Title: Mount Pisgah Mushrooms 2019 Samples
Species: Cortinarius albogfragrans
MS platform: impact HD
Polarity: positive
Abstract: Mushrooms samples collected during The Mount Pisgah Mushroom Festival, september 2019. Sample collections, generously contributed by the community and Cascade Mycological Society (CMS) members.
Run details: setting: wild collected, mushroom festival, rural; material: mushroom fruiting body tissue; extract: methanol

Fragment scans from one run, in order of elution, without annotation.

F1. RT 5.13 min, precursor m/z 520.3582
184.0532	11
227.1082	10
251.1119	3
317.1992	5
417.2874	18
418.2959	4
433.2872	100
434.2927	27
435.2929	7
461.2823	4
480.3017	5
517.4014	3
518.3704	3
520.3580	26

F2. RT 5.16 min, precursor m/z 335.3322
124.0747	1
180.1441	1
193.1521	1
195.1668	8
196.1713	1
263.2376	1
265.2506	22
266.2535	3
319.1847	1
333.1636	1
333.3224	1
335.3323	100

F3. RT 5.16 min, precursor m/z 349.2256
95.0578	5
165.0316	14
165.0699	6
183.0519	5
195.0793	10
218.1715	8
219.1804	12
243.0754	5
249.1347	9
279.2663	5
333.1622	6
337.1975	6
347.3262	13
349.2260	100

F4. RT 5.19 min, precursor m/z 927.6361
317.1971	3
337.2639	4
339.1814	100
340.1842	19
351.1756	7
369.1882	9
370.1916	3
627.3915	19
628.3965	12
629.3721	7
630.3753	5
631.3829	4
631.4224	4
632.4264	2

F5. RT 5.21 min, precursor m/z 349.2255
107.0586	1
180.1439	1
195.0768	1
209.1836	1
218.1735	1
219.1768	1
232.1564	1
233.1544	1
235.1163	2
265.1269	1
279.2646	2
280.2682	1
347.3264	1
349.2255	100

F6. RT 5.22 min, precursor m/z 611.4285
159.0967	12
251.1663	8
253.1804	9
317.1972	100
318.2025	22
349.2267	22
377.3122	53
378.3159	18
421.2259	9
608.3893	8
608.4394	10
609.3875	9
609.4232	8
611.4260	9

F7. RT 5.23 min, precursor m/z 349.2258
93.0409	1
133.0741	1
192.1571	1
207.1679	1
209.1809	1
218.1729	1
219.1785	2
220.1548	1
235.1147	1
277.2511	1
279.2682	3
337.1939	1
347.3206	2
349.2256	100

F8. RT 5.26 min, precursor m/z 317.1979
67.0213	2
81.0413	2
93.0401	2
95.0229	2
105.0427	4
123.0539	6
135.0581	3
159.0944	3
179.1215	11
214.0698	2
255.2001	3
265.1624	3
283.0726	2
317.1970	100

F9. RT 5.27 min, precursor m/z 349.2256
137.0724	2
194.1709	2
206.1714	3
209.0972	5
209.1832	3
218.1729	3
220.1538	4
253.1798	5
277.2499	4
279.2667	8
304.2498	7
322.2714	3
347.3297	6
349.2256	100

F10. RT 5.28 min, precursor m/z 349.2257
109.0736	4
135.0571	4
207.1691	4
209.1853	11
218.1706	6
219.1789	6
253.1772	5
277.2498	7
279.2664	28
280.2721	5
304.2532	5
347.2463	7
347.3313	21
349.2260	100

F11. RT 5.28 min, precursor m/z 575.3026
307.0686	7
309.0677	6
310.0718	2
347.1013	3
349.1007	2
475.1919	10
476.1937	3
477.1911	9
478.1925	3
573.3035	100
575.3018	89

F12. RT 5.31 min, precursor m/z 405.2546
223.0448	2
229.1060	3
321.2206	3
341.1992	100
342.2025	16
343.2061	3
359.2032	2
373.2267	15
374.2267	4
389.2767	10
390.2848	3
403.2762	2
405.2530	17

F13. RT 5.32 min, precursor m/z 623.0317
331.9461	5
351.9498	9
393.9641	16
413.9703	12
415.9649	13
455.9830	17
457.9784	5
475.9918	19
477.9860	36
540.0038	86
541.0089	10
558.0143	25
623.0320	100

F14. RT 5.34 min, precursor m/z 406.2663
122.0335	2
136.0497	3
164.0847	2
192.1172	7
258.1683	4
286.1980	2
315.2414	3
341.1972	3
342.2670	42
343.2701	13
389.2735	2
391.2440	8
392.2462	2
406.2674	100

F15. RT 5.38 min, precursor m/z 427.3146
83.0545	15
86.0670	58
95.0574	20
109.0744	17
132.0770	100
133.0770	17
145.0785	25
173.0763	16
199.1313	17
319.2138	30
333.2327	16
335.1856	22
353.1895	30
395.2061	15

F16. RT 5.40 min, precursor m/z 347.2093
81.0408	8
95.0594	3
105.0428	3
107.0594	5
135.0574	7
137.1057	4
139.0521	3
159.0958	4
218.1735	35
219.1758	9
247.1146	3
285.0932	4
330.2352	4
347.2095	100

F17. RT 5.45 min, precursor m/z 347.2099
81.0390	4
107.0600	3
112.0844	4
133.0749	3
218.1741	17
219.1761	6
276.1846	3
345.2237	5
347.2090	100

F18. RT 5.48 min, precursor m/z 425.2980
83.0567	12
95.0569	9
157.0784	11
159.0935	8
193.1016	8
199.1287	9
227.1223	10
235.1318	10
255.1579	9
325.2377	9
407.2870	9
422.2971	100
423.2977	88
425.2963	13

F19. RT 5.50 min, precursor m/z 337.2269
79.0237	7
81.0404	6
93.0398	7
95.0578	7
107.0579	10
135.0565	6
165.1049	8
179.1252	9
193.1040	100
194.1053	12
195.1670	7
291.2232	16
319.2091	8
335.3300	17

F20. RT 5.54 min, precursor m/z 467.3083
119.0598	7
144.0686	9
151.0902	7
216.0559	7
250.2009	14
341.1907	7
378.3685	17
436.3309	7
448.2835	8
449.2945	16
464.3112	8
465.2452	8
465.2969	48
467.3075	100

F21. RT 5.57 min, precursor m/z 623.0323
321.2292	41
322.2328	23
331.9420	8
351.9524	7
393.9636	14
413.9709	12
415.9659	12
455.9838	13
475.9884	19
477.9854	30
540.0044	94
541.0047	9
558.0136	31
623.0316	100

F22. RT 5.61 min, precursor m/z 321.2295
109.0746	10
119.0614	10
121.0751	11
123.0553	67
135.0565	17
149.0724	8
165.1065	9
179.1231	100
180.1264	13
265.1647	37
266.1670	10
303.2171	8
319.2171	9
321.2301	90

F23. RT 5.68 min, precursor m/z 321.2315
95.0568	4
107.0584	3
109.0381	10
123.0550	58
124.0583	5
135.0564	8
137.0719	4
179.1229	100
180.1268	11
193.1391	3
265.1657	37
266.1690	5
303.2196	4
321.2315	37

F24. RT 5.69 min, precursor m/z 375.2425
109.0746	4
131.0602	4
157.0788	18
159.0969	10
203.1628	4
233.0667	4
251.0808	12
269.0941	8
317.1964	15
321.2303	5
343.2149	100
344.2163	16
357.2321	9
359.2846	4

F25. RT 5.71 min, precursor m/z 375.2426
157.0796	46
159.0954	19
171.0955	14
195.0991	20
197.1104	15
211.1306	19
235.1291	24
249.1486	66
250.1552	43
251.1638	33
317.1958	26
357.2302	100
358.2339	27
375.2433	56

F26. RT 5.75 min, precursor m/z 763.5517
184.0533	5
317.1978	42
318.2013	8
448.2840	2
451.3131	7
465.2931	4
466.2960	6
467.3085	20
468.3128	6
469.3238	100
470.3277	31
471.3317	5
487.3338	3
575.5023	5

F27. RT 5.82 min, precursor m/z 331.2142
95.0553	9
105.0425	6
109.0749	7
121.0742	6
149.0735	8
163.1156	5
269.1661	5
329.2409	15
331.2126	100

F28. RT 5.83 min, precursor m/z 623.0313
331.2134	10
331.9453	10
351.9501	5
353.9466	5
393.9650	18
413.9714	11
415.9666	10
455.9835	11
475.9907	15
477.9852	30
540.0050	84
541.0054	8
558.0146	25
623.0328	100

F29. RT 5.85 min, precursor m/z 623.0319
331.9453	8
351.9548	6
353.9477	6
393.9617	14
395.9636	5
413.9706	11
415.9646	12
455.9806	16
475.9926	17
477.9862	30
540.0036	84
541.0089	8
558.0137	25
623.0320	100

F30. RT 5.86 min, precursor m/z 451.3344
91.0250	6
98.9541	6
109.0744	4
149.1084	4
154.9868	9
158.0882	4
319.2071	5
337.2669	6
351.1732	4
448.2954	4
449.2133	4
449.2982	24
449.4019	4
451.3354	100

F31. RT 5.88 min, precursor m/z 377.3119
93.0408	5
107.0581	8
142.0545	8
149.1086	10
157.0790	100
158.0824	11
159.0947	58
160.0975	7
171.0952	12
197.1127	7
237.1491	5
252.1708	5
253.1809	6
377.3116	70

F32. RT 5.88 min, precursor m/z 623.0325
289.9305	7
331.9419	9
351.9502	4
353.9445	5
393.9615	20
413.9704	11
415.9655	12
455.9816	16
475.9888	16
477.9857	37
540.0038	79
541.0071	10
558.0170	20
623.0325	100

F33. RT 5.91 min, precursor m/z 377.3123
157.0789	100
159.0941	50
195.0957	20
197.1121	15
209.1136	21
211.1326	15
223.1298	14
235.1339	36
249.1487	43
250.1556	31
251.1622	20
311.1790	14
375.2963	55
377.3135	27

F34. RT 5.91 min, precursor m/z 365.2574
171.1091	7
310.1595	7
328.1847	6
363.2948	9
363.3654	7
365.2567	100

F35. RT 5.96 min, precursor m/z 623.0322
289.9302	5
291.9284	4
331.9422	10
351.9498	8
393.9644	13
413.9710	10
415.9638	8
455.9850	13
475.9899	13
477.9828	31
540.0031	74
541.0099	9
558.0142	26
623.0330	100

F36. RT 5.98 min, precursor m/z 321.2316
93.0409	2
95.0572	4
109.0378	8
119.0595	2
123.0548	22
135.0558	5
179.1226	100
180.1259	10
193.1397	3
265.1648	7
303.2186	3
321.2313	25

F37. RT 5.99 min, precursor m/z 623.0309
325.1990	8
331.9442	7
343.2121	10
351.9508	6
393.9623	15
413.9687	11
415.9637	11
455.9799	18
475.9870	13
477.9846	27
540.0037	77
541.0051	8
558.0163	24
623.0317	100

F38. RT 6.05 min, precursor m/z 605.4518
95.0548	4
105.0437	4
107.0592	6
175.0122	4
251.1559	4
277.2010	6
321.2264	4
325.1467	4
325.2002	100
326.2049	16
330.1837	11
602.4228	4
603.3113	4
603.4050	9

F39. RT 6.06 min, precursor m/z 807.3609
135.0175	36
146.9597	6
184.0532	9
247.0788	91
248.0815	13
359.1376	100
360.1434	16
471.1939	52
472.1953	10
583.2501	24
584.2483	5
695.3033	14
696.3100	7
807.3610	47

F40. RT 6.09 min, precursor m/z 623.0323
289.9298	6
331.9405	7
351.9513	5
393.9657	12
413.9730	7
415.9677	10
455.9799	14
457.9743	6
475.9886	12
477.9832	27
540.0029	80
541.0073	8
558.0143	22
623.0313	100

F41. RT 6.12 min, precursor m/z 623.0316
289.9297	5
331.9445	8
351.9502	6
393.9630	12
413.9699	14
415.9651	12
455.9802	12
475.9890	14
477.9850	27
478.9839	5
540.0040	78
541.0066	7
558.0163	29
623.0316	100

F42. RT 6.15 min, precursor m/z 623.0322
279.2206	6
331.9454	11
351.9525	7
393.9612	11
413.9712	7
415.9658	11
455.9824	13
475.9905	16
477.9855	29
478.9843	6
540.0021	74
541.0076	10
558.0131	25
623.0324	100

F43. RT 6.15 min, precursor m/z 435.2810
98.9553	6
105.0436	4
107.0583	5
109.0727	3
123.0143	4
154.9872	5
195.0739	3
281.2398	3
337.2665	6
432.2904	3
433.3516	3
435.2814	100

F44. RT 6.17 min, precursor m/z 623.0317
289.9307	5
331.9466	8
351.9493	10
393.9626	15
413.9699	13
415.9633	11
455.9826	17
475.9894	21
477.9833	29
478.9853	5
540.0042	100
541.0067	9
558.0176	24
623.0322	99

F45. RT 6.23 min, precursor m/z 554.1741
223.0469	25
224.0479	5
225.0271	13
266.9862	5
281.0394	7
284.9980	11
299.0501	18
300.0497	6
300.1807	7
301.1993	100
302.2028	11
355.0610	26
356.0619	9
357.0578	5

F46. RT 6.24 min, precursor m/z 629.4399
251.1099	36
252.1154	6
301.1995	30
302.2042	8
317.1982	16
333.1913	5
335.2098	52
336.2127	10
351.2085	5
527.3314	6
529.3494	9
530.3571	5
627.4191	10
629.4384	100

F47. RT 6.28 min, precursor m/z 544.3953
95.0177	2
181.0640	2
277.1672	1
311.2833	2
443.2882	4
444.2947	2
457.2272	1
512.3675	32
513.3709	17
514.3755	2
541.2249	1
541.4224	2
541.5372	3
544.3953	100

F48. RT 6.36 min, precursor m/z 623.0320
289.9303	7
290.9170	6
331.9433	11
351.9508	8
393.9651	20
413.9691	9
415.9653	12
455.9812	17
475.9899	16
477.9851	31
540.0031	79
541.0061	9
558.0174	25
623.0308	100

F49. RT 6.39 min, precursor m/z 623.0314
274.9191	5
331.9444	11
351.9511	7
353.9526	5
393.9629	25
413.9716	11
415.9662	13
455.9819	18
475.9905	18
477.9849	31
540.0022	97
541.0062	14
558.0140	34
623.0322	100

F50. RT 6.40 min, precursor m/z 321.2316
95.0566	6
107.0580	4
109.0402	9
119.0585	4
121.0758	5
122.0699	5
123.0559	45
179.1239	100
180.1277	8
193.1408	7
265.1642	40
266.1671	5
319.1493	5
321.2324	43

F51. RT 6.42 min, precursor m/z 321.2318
93.0423	4
107.0580	6
109.0383	10
111.0556	4
123.0544	37
124.0583	7
135.0570	11
147.0943	4
179.1228	100
180.1286	11
261.1314	4
265.1656	26
319.1601	6
321.2281	27

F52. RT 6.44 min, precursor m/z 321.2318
109.0360	8
123.0547	53
124.0586	5
135.0556	4
137.0730	4
147.0925	5
149.0743	4
159.0951	4
179.1226	100
180.1262	12
265.1656	37
266.1671	4
303.2197	4
321.2321	34

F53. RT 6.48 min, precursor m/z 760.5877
184.0536	100
185.0565	4
263.2221	4
264.2283	3
337.2654	3
575.5029	22
576.5048	7
577.5125	4
599.5026	22
600.5062	10
601.5159	6
760.5911	8

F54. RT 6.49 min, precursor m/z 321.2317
95.0570	6
107.0581	6
109.0384	10
119.0606	4
121.0757	4
123.0548	100
124.0586	10
135.0557	13
137.0720	8
179.1228	13
265.1656	75
266.1707	9
303.2204	6
321.2315	49

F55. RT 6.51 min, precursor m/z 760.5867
123.0917	2
184.0531	100
185.0571	7
263.2202	4
313.2649	2
337.2627	2
437.1893	2
575.5039	22
576.5067	11
577.5131	4
599.5007	24
600.5063	12
601.5120	5
760.5833	5

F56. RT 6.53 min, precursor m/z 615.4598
175.0189	3
197.0599	3
235.1260	4
317.1971	6
321.2307	11
322.2374	4
325.1448	3
335.2096	79
336.2154	24
431.2001	3
437.1867	4
612.4248	5
613.4457	17
615.4583	100

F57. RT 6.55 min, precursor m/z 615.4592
109.0728	1
176.0454	1
317.1966	7
318.1983	2
319.2120	2
321.2305	3
335.2098	44
336.2141	13
337.2134	2
597.4520	1
612.3831	2
613.3455	2
613.4424	5
615.4597	100

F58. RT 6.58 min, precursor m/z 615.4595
133.0778	2
209.0717	2
317.1971	4
318.2014	2
319.2124	2
321.2264	1
335.2083	27
336.2288	6
337.2349	2
356.0608	3
357.0662	2
613.3762	3
613.4397	4
615.4594	100

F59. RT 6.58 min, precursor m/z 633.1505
223.0463	1
225.0376	1
299.0510	1
301.0531	1
321.2302	1
355.0630	2
356.0686	2
357.0647	4
358.0612	2
361.0201	1
373.0916	1
630.4710	1
631.4808	2
633.1501	100

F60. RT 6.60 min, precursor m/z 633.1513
73.0149	3
123.0176	3
144.0542	2
225.0257	3
281.0396	2
301.0456	4
319.2195	3
321.2310	5
357.0575	3
629.4481	2
630.4489	3
631.3978	4
631.4859	6
633.1503	100
